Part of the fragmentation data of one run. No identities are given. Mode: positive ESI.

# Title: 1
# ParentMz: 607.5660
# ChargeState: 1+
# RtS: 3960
m/z	intensità (%)
137.096	14.7
151.122	9.9
153.165	3.6
165.105	5.8
179.154	4.5
193.206	3.9
249.271	24.6
267.261	100.0
267.996	2.5
285.349	3.6
323.399	7.8
325.217	5.9
341.345	2.4
551.310	10.0
588.635	7.6
589.643	14.3
590.672	6.0

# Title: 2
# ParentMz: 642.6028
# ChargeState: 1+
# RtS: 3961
m/z	intensità (%)
300.359	2.1
325.330	2.5
341.298	90.3
369.408	2.7
370.445	7.0
371.397	7.9
385.401	4.1
426.477	4.0
427.500	14.2
428.503	10.1
511.714	37.8
579.707	29.7
584.726	2.4
585.802	4.1
586.602	13.4
587.495	3.0
607.552	100.0
608.701	4.6
624.678	38.0
625.618	19.9

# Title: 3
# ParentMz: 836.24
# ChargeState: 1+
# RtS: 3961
m/z	intensità (%)
149.045	63.5
150.044	12.1
151.042	14.6
184.074	100.0
221.085	53.9
222.085	18.2
223.081	24.7
225.044	25.4
227.039	14.4
239.095	22.1
281.052	34.9
282.052	22.0
283.048	44.3
285.011	18.5
286.010	14.0
287.006	19.7
299.062	33.0
300.063	20.1
301.059	32.7
341.018	14.2
343.016	28.2
355.071	58.2
356.072	58.1
357.069	90.8
358.068	38.2
359.063	21.9
361.027	19.9
417.036	26.4

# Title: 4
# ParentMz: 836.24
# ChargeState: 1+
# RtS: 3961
m/z	intensità (%)
184.130	3.7
269.041	3.5
281.020	5.5
282.109	3.5
283.089	6.0
342.995	2.4
355.116	15.6
356.088	18.2
357.058	31.5
358.067	14.5
359.035	9.1
361.311	16.4
431.135	4.6
474.444	5.0
475.523	2.3
476.397	100.0
504.247	2.5
505.119	3.8
506.138	2.5
507.157	3.8
651.568	6.8
695.702	2.4
776.640	3.0
779.609	2.9
792.633	4.5
793.707	4.6
817.833	3.7
818.710	19.1

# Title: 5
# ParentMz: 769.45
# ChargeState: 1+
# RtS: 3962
m/z	intensità (%)
184.030	27.1
340.072	10.0
341.093	6.8
342.027	14.2
375.410	39.4
376.465	29.1
377.461	26.3
393.370	73.1
394.420	43.9
395.400	53.7
467.353	44.9
468.480	27.9
495.388	30.6
496.424	18.5
579.714	13.3
580.682	12.3
627.742	18.9
628.612	65.7
695.713	8.3
709.693	8.6
710.776	7.4
711.765	34.6
712.650	47.7
713.680	26.9
733.611	17.1
750.764	66.9
751.764	100.0
752.489	42.8

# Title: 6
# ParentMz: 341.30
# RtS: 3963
m/z	intensità (%)
81.096	23.2
95.115	30.6
97.103	31.3
103.099	2.4
109.114	27.5
111.129	19.3
123.103	20.3
125.167	5.5
137.127	14.0
139.097	2.2
151.157	7.0
165.217	4.9
167.167	2.4
179.218	2.8
187.209	2.7
193.237	2.8
249.251	13.9
265.323	3.1
267.288	44.2
285.328	100.0
323.293	3.2
325.101	2.1

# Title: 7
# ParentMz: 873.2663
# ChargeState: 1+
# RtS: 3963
m/z	intensità (%)
184.002	100.0
185.121	18.9
488.520	13.2
599.580	12.3
600.547	8.7
617.626	8.7
687.682	17.0
688.675	48.5
689.629	49.8
690.379	6.6
733.751	6.4
786.809	6.2
797.822	6.5
799.819	9.9
813.822	30.2
814.701	11.6
815.707	28.2
816.794	7.3
817.797	10.5
818.704	6.7
828.052	5.9
830.987	6.5
831.698	9.1
837.802	17.0
838.795	7.5
855.862	73.5
856.844	39.3
857.838	9.2

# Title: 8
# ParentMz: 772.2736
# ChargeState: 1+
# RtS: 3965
m/z	intensità (%)
147.066	9.3
149.045	45.9
167.056	7.8
184.074	9.5
207.033	14.1
209.012	4.4
221.085	100.0
225.043	61.2
227.023	2.0
239.095	36.6
281.052	34.7
285.010	2.3
295.104	25.1
299.062	31.8
313.115	3.3
355.071	11.1
369.123	10.7

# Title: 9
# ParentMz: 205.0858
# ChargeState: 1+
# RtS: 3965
m/z	intensità (%)
121.101	84.9
135.081	58.7
135.116	69.3
137.950	59.9
148.159	54.4
149.133	100.0
153.118	70.6

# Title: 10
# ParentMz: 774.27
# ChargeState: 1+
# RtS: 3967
m/z	intensità (%)
147.066	14.2
149.045	78.1
150.044	8.8
151.042	12.0
167.055	11.6
184.074	44.3
207.033	19.3
209.012	5.6
209.027	4.6
221.085	100.0
222.085	25.9
223.081	25.4
225.043	80.0
226.043	19.7
227.040	22.2
239.095	36.6
240.096	9.5
241.091	11.3
281.051	33.2
282.052	13.1
283.049	15.7
285.009	4.6
299.062	27.6
300.063	11.8
301.059	16.8
471.304	8.2
605.410	7.1
661.473	5.3

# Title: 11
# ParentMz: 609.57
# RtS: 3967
m/z	intensità (%)
137.101	17.7
138.157	8.1
151.148	12.5
152.167	5.5
165.180	8.9
179.185	5.3
249.254	24.2
267.263	99.7
268.280	100.0
269.319	10.0
324.325	6.2
325.380	5.5
326.342	5.6
590.749	20.6
591.701	12.6

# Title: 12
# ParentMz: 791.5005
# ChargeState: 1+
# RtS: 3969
m/z	intensità (%)
321.930	21.9
333.364	2.7
417.459	51.0
435.419	100.0
605.653	8.1
606.612	56.3
649.860	2.7
650.699	2.5
773.650	8.7
774.489	14.1

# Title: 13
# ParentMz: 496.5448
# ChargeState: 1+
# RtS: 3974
m/z	intensità (%)
141.125	5.1
240.291	18.1
268.294	38.5
296.334	29.5
354.376	5.9
356.414	100.0
440.352	6.6
478.563	97.2
479.532	38.2

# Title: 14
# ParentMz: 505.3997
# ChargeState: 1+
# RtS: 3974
m/z	intensità (%)
109.146	8.8
111.147	6.8
123.087	16.1
125.123	5.5
137.139	11.1
139.084	5.7
151.151	19.9
165.145	7.2
193.168	12.7
253.208	6.1
264.294	7.2
267.253	5.4
277.305	4.5
281.197	5.6
295.322	8.1
309.346	9.4
323.342	7.1
351.370	11.1
361.435	5.9
362.302	3.6
365.436	13.2
379.452	10.3
393.339	12.3
403.465	5.6
421.480	11.6
449.467	5.0
487.528	100.0
488.468	82.1

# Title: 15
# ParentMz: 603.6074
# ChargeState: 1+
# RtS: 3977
m/z	intensità (%)
95.085	71.1
97.101	55.7
107.086	13.1
109.101	100.0
111.117	44.1
113.060	23.5
121.101	22.9
123.117	91.3
125.132	18.0
135.117	25.4
137.096	13.9
137.133	81.6
141.091	14.1
149.133	19.8
151.112	11.6
151.148	45.0
155.107	21.5
163.148	18.4
165.128	19.0
165.164	30.7
179.143	17.2
179.180	24.0
183.138	30.3
189.164	12.7
207.175	15.5
221.190	11.9
249.221	12.2
585.599	30.4

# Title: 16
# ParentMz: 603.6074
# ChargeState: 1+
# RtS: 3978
m/z	intensità (%)
165.161	3.8
281.211	4.6
295.323	4.6
309.333	4.7
323.339	6.5
337.366	7.1
351.322	8.1
365.364	7.7
379.428	9.0
393.451	10.3
407.436	9.4
421.431	11.6
435.473	10.1
449.438	9.5
459.481	4.1
463.523	9.9
477.480	11.2
487.563	3.7
491.557	8.7
505.540	10.3
519.534	13.6
533.553	7.5
545.708	4.2
547.602	7.2
557.617	5.4
567.618	12.9
584.991	6.7
585.677	100.0

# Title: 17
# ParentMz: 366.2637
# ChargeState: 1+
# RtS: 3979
m/z	intensità (%)
109.101	16.0
110.104	16.5
157.153	15.2
197.060	100.0
321.298	19.4
329.386	14.7
348.362	16.5

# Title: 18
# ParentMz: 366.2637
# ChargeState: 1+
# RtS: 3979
m/z	intensità (%)
95.118	6.5
97.134	8.9
128.001	4.6
169.064	5.3
179.146	4.1
195.226	9.1
211.134	5.3
212.244	5.0
213.165	7.3
226.277	13.1
254.091	25.9
255.254	7.4
275.103	6.8
288.342	7.6
296.240	13.1
302.266	4.6
303.296	6.0
305.382	9.2
306.279	11.6
309.076	6.0
310.316	18.8
311.252	25.3
320.314	13.0
321.346	6.2
322.362	12.4
323.357	10.3
324.190	5.9
348.315	100.0

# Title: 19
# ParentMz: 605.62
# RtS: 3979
m/z	intensità (%)
95.085	53.5
97.101	52.9
107.086	16.2
109.101	100.0
111.117	48.7
115.075	9.0
121.101	30.2
123.117	58.3
125.096	26.4
125.132	23.5
127.112	11.1
135.117	22.9
137.133	36.7
139.112	7.5
139.148	8.1
149.133	59.8
155.118	10.9
163.148	16.4
165.164	15.0
167.143	12.2
177.164	11.5
191.180	25.0
193.196	7.6
247.243	10.2
265.253	19.4
267.270	9.7
569.602	13.8
587.613	38.9

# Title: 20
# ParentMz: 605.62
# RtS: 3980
m/z	intensità (%)
137.115	2.4
149.184	4.1
151.152	3.4
153.123	2.2
165.106	2.6
191.176	7.4
193.243	2.6
233.240	2.5
247.253	2.2
265.294	6.5
267.251	2.4
282.309	2.7
366.369	3.7
437.478	2.0
478.579	2.2
479.575	2.6
492.554	6.0
506.619	2.1
521.653	2.8
529.564	4.0
545.505	2.6
547.633	6.5
549.597	4.2
559.584	3.0
569.606	32.2
586.764	13.4
587.643	100.0
588.608	3.4

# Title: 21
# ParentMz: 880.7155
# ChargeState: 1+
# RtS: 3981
m/z	intensità (%)
184.051	100.0
184.989	2.0
510.609	14.6
511.713	5.6
551.557	4.0
589.523	5.2
592.567	2.2
594.647	2.3
597.510	9.0
598.612	6.8
599.641	2.0
607.576	5.5
697.728	2.0
739.751	26.1
820.731	9.1
821.750	7.4
845.761	5.6
861.840	6.1
862.931	7.4
863.846	2.6

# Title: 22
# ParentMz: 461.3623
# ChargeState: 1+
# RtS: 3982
m/z	intensità (%)
85.094	39.3
99.125	48.8
113.124	6.4
141.132	74.1
149.113	13.7
155.100	55.0
166.980	2.8
289.137	100.0
303.146	79.7
306.286	2.0
307.180	39.4
321.199	29.6
377.444	3.1
442.674	2.5
443.536	29.6

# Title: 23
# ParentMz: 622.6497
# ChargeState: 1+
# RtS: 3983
m/z	intensità (%)
95.085	0.7
109.101	0.7
267.269	20.2
295.300	1.5
296.332	1.3
300.327	1.6
310.311	2.7
323.331	31.8
324.337	0.7
338.342	1.3
352.394	1.2
356.388	1.3
366.374	1.0
593.643	2.2
604.641	4.5
622.650	100.0

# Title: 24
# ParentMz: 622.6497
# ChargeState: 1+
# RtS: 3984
m/z	intensità (%)
267.286	43.3
295.296	4.1
296.368	2.1
300.319	8.3
310.347	12.2
323.363	100.0
324.365	2.3
328.356	3.4
338.364	8.2
352.399	4.7
356.405	10.8
587.645	3.1
592.681	2.5
593.710	8.2
594.711	3.4
603.915	5.2
604.683	44.2
605.661	9.1

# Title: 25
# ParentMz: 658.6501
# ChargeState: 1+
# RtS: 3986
m/z	intensità (%)
264.304	59.3
282.290	4.9
292.354	6.2
436.481	2.2
628.744	15.1
640.708	100.0
641.420	3.4

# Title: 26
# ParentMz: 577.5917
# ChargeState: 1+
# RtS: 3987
m/z	intensità (%)
123.048	2.2
137.080	2.0
177.215	3.1
191.164	2.1
237.274	2.6
265.222	3.9
269.276	2.0
293.337	2.1
297.290	2.3
311.328	2.0
339.331	2.2
353.374	2.4
367.335	2.3
381.384	2.3
395.454	2.1
423.500	2.4
479.495	3.2
493.537	4.1
517.515	5.1
519.574	13.8
521.533	4.7
527.574	5.4
535.578	6.7
541.585	12.0
545.563	6.5
558.831	14.2
559.596	100.0
560.684	7.1

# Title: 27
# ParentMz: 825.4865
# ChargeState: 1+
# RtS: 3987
m/z	intensità (%)
125.000	3.1
184.074	100.0
185.077	9.3
587.292	7.0
643.358	6.0
657.371	11.2
699.423	2.2
713.434	91.8
769.496	66.0

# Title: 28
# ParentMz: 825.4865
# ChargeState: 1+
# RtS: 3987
m/z	intensità (%)
184.045	5.4
451.492	52.5
699.469	5.5
713.506	10.9
765.791	2.3
767.815	3.5
769.562	100.0
770.325	2.4
806.938	5.4
808.318	65.5

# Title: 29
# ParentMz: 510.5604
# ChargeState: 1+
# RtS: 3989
m/z	intensità (%)
254.306	25.9
282.317	13.0
296.360	28.4
492.599	100.0
493.599	37.5

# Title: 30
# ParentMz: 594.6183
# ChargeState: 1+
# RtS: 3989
m/z	intensità (%)
95.085	2.4
97.101	2.0
109.101	3.0
123.117	2.2
155.118	2.7
239.237	64.0
267.269	100.0
272.296	2.0
295.300	86.9
300.327	3.6
323.331	46.7
328.358	3.8
356.390	2.9
576.606	8.7

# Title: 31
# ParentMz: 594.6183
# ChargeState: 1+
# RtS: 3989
m/z	intensità (%)
227.269	2.0
239.286	48.3
255.312	3.7
267.297	100.0
269.245	2.3
272.273	6.2
295.319	95.8
297.246	2.5
300.374	14.2
310.273	3.5
311.305	2.4
323.401	59.1
325.379	3.8
328.387	18.8
339.411	3.3
366.651	2.4
367.419	4.1
381.431	2.5
423.504	2.2
481.556	4.1
493.486	2.5
536.637	3.3
548.687	2.2
559.634	14.6
576.082	7.4
576.752	49.7
577.655	78.6

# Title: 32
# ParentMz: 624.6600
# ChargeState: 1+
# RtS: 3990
m/z	intensità (%)
97.101	1.2
111.117	0.9
267.269	4.5
268.272	4.6
269.275	0.8
296.331	1.0
300.327	16.9
301.330	0.8
312.328	0.8
323.332	4.1
324.335	5.8
325.338	1.3
328.358	1.0
338.379	0.6
352.395	1.1
356.389	18.3
357.393	0.8
368.389	0.6
605.645	0.8
606.656	2.2
624.665	100.0

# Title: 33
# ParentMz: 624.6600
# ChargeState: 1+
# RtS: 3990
m/z	intensità (%)
267.312	66.5
268.306	58.0
269.293	5.6
295.311	4.7
301.350	11.1
312.362	4.0
323.400	73.0
324.389	100.0
325.385	13.2
328.383	16.9
357.413	14.3
588.793	6.3
605.772	30.7
606.742	68.9
607.674	8.7

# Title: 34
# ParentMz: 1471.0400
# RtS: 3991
m/z	intensità (%)
574.505	15.9
575.541	18.4
716.455	12.1
729.535	18.4
741.260	11.8
851.709	34.2
852.384	14.6
869.640	27.2
870.625	59.1
871.701	32.5
877.617	26.2
878.619	65.1
879.658	39.8
880.598	40.3
892.544	22.5
895.707	17.4
896.766	31.4
898.417	100.0
948.962	18.3
1020.870	13.3
1136.064	11.5
1160.882	10.5
1189.250	15.4
1213.258	19.0
1314.633	10.7
1427.508	44.5
1453.008	36.0
1453.886	22.5

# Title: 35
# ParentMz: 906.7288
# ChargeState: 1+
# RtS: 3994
m/z	intensità (%)
184.027	100.0
358.415	2.8
524.662	3.6
536.647	2.3
575.601	4.7
577.511	3.8
592.488	2.2
615.474	7.0
620.474	12.3
723.707	5.0
729.451	2.1
765.751	18.8
846.777	4.0
847.710	4.2
848.857	2.1
853.774	4.9
855.781	18.7
870.623	2.1
871.726	13.2
872.857	2.9
887.895	3.1
888.844	10.3
889.827	4.7

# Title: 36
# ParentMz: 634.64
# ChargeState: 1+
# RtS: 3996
m/z	intensità (%)
264.328	32.4
265.311	43.1
266.285	16.7
282.320	3.8
283.337	4.6
284.293	2.1
368.417	2.0
369.428	3.1
603.801	3.6
604.673	13.9
614.853	2.2
615.883	18.0
616.693	100.0
617.384	2.9

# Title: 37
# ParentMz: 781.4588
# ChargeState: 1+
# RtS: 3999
m/z	intensità (%)
340.041	17.8
389.444	41.8
407.427	100.0
764.444	26.2

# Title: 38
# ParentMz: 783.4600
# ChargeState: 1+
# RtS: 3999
m/z	intensità (%)
340.022	19.7
341.085	13.4
342.061	13.3
389.444	40.3
390.466	25.4
391.449	28.2
406.265	3.0
407.464	100.0
408.476	66.8
409.462	75.7
725.771	3.2
726.855	2.7
727.702	2.9
763.870	4.4
765.030	12.8
765.948	32.2
766.642	31.1

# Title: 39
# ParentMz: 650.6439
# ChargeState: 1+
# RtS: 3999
m/z	intensità (%)
366.305	2.7
632.723	100.0
633.707	24.9

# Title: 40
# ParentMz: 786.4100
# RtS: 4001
m/z	intensità (%)
184.048	67.6
313.353	8.9
342.034	3.5
364.355	6.9
390.364	5.6
392.325	52.8
395.384	17.4
408.437	6.8
409.453	9.3
410.461	5.7
420.434	2.6
423.426	2.2
448.393	14.2
474.403	100.0
476.441	8.2
645.670	12.3
699.684	19.9
725.767	5.9
726.826	5.6
727.839	5.8
728.838	4.7
729.804	3.0
749.989	2.3
750.862	4.1
767.155	3.3
767.887	36.5
768.833	56.0
769.708	4.8

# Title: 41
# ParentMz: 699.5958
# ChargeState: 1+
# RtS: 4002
m/z	intensità (%)
269.235	5.6
357.250	43.1
375.240	15.1
385.296	2.2
429.283	100.0
429.962	2.7
447.257	3.7
681.579	43.4

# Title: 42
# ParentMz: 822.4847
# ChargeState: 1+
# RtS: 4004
m/z	intensità (%)
184.119	57.0
429.378	4.7
462.394	4.3
467.448	27.9
495.443	65.0
521.425	42.9
523.497	22.9
525.595	4.4
537.579	6.5
549.493	75.0
551.594	9.4
566.573	5.7
577.541	47.4
605.662	100.0
633.688	18.8
637.654	9.3
653.753	4.5
678.704	4.4
680.869	6.3
681.762	17.7
745.762	4.4
759.819	6.2
761.846	5.3
762.802	6.6
779.765	7.6
787.765	10.5
804.905	27.2
805.856	22.1

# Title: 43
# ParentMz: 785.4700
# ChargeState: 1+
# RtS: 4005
m/z	intensità (%)
184.103	14.1
339.763	3.4
341.069	5.1
342.081	18.4
343.012	7.0
344.072	4.4
390.444	24.7
391.434	42.4
392.431	8.2
393.441	6.6
407.321	18.4
408.451	59.2
409.478	100.0
410.461	19.9
411.495	14.1
474.537	3.9
601.893	4.7
643.710	3.9
644.686	4.5
725.884	10.5
726.766	4.7
727.795	7.3
739.744	3.1
749.362	4.0
750.049	6.3
766.707	23.8
767.792	84.8
768.448	41.2

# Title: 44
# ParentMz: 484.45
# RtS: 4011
m/z	intensità (%)
356.411	100.0
384.457	31.7
427.439	30.1
428.433	27.5
452.472	21.0
466.520	45.2

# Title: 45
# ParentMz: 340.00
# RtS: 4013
m/z	intensità (%)
91.009	6.1
104.016	6.4
105.024	6.7
118.992	2.5
121.019	13.5
124.022	4.4
130.992	85.4
168.989	3.4
196.984	25.6
216.990	4.8
218.985	10.5
230.021	6.9
248.012	2.9
263.011	5.8
276.043	100.0
309.994	2.6

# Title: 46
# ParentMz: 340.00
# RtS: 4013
m/z	intensità (%)
95.065	2.9
104.127	14.4
111.116	3.2
123.079	2.3
124.010	2.1
125.137	4.6
135.160	2.5
137.149	3.5
153.106	3.0
197.136	5.6
218.932	12.4
234.296	2.5
247.295	7.2
252.304	2.3
262.953	13.5
265.313	8.5
269.283	2.6
276.027	100.0
280.269	3.7
282.968	3.8
284.045	10.3
297.736	4.1
305.148	2.6
322.343	39.5
323.222	11.2

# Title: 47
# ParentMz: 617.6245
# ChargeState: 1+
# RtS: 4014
m/z	intensità (%)
95.085	64.6
97.101	40.0
109.101	99.4
111.117	36.9
113.060	73.4
121.101	18.5
123.081	25.6
123.117	100.0
125.133	20.2
127.075	26.7
135.117	17.9
137.096	31.2
137.133	73.6
141.091	22.9
149.133	16.5
151.112	23.2
151.148	63.3
155.107	44.7
165.128	19.4
165.164	30.2
169.123	20.7
179.143	23.1
179.180	22.6
183.138	17.3
193.195	16.7
266.285	27.0
368.389	31.9
599.616	29.0

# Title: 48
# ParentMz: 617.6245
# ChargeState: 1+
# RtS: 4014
m/z	intensità (%)
225.154	7.3
239.205	7.0
253.239	8.4
267.268	9.2
281.271	10.2
295.258	8.6
309.314	11.0
323.322	11.5
337.374	10.4
351.351	12.5
365.404	11.2
379.390	9.1
393.397	11.0
407.414	11.5
421.438	8.2
435.476	9.3
449.488	9.3
463.535	7.6
477.507	10.0
491.523	8.7
505.579	7.8
519.562	6.9
533.682	10.1
547.566	7.6
561.650	8.5
571.691	8.0
581.711	10.7
599.718	100.0

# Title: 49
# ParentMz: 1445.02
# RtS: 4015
m/z	intensità (%)
550.588	30.3
593.981	25.2
657.546	32.8
753.980	25.3
765.853	35.7
815.746	24.8
849.439	23.3
851.613	24.5
853.463	25.9
870.033	32.3
897.613	37.9
921.127	100.0
921.790	29.6
993.240	45.0
1000.263	27.8
1083.850	33.2
1188.551	23.1
1289.632	46.9
1295.218	37.7
1314.309	24.8
1319.016	49.1
1381.741	33.7
1402.196	27.6
1408.375	43.0
1410.741	53.7
1414.621	36.0
1427.410	61.2
1428.454	34.2

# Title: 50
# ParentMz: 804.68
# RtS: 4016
m/z	intensità (%)
184.062	100.0
619.631	7.0
662.752	2.1
663.735	7.4
743.917	2.2
769.906	12.7
785.894	4.5
786.833	8.6
787.850	9.5

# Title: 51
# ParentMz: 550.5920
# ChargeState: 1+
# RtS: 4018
m/z	intensità (%)
256.264	2.0
284.296	67.3
285.299	2.8
294.316	2.3
296.332	2.0
298.311	1.5
300.327	2.9
312.327	2.0
532.584	1.9
550.591	100.0

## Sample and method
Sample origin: Homo sapiens
Mass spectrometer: LTQ Orbitrap Velos
Preparation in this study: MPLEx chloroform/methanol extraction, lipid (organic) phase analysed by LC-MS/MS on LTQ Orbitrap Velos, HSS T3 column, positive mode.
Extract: MPLEx chloroform phase (lipids)
Time: 36 h
Treatment: mock infection
Method: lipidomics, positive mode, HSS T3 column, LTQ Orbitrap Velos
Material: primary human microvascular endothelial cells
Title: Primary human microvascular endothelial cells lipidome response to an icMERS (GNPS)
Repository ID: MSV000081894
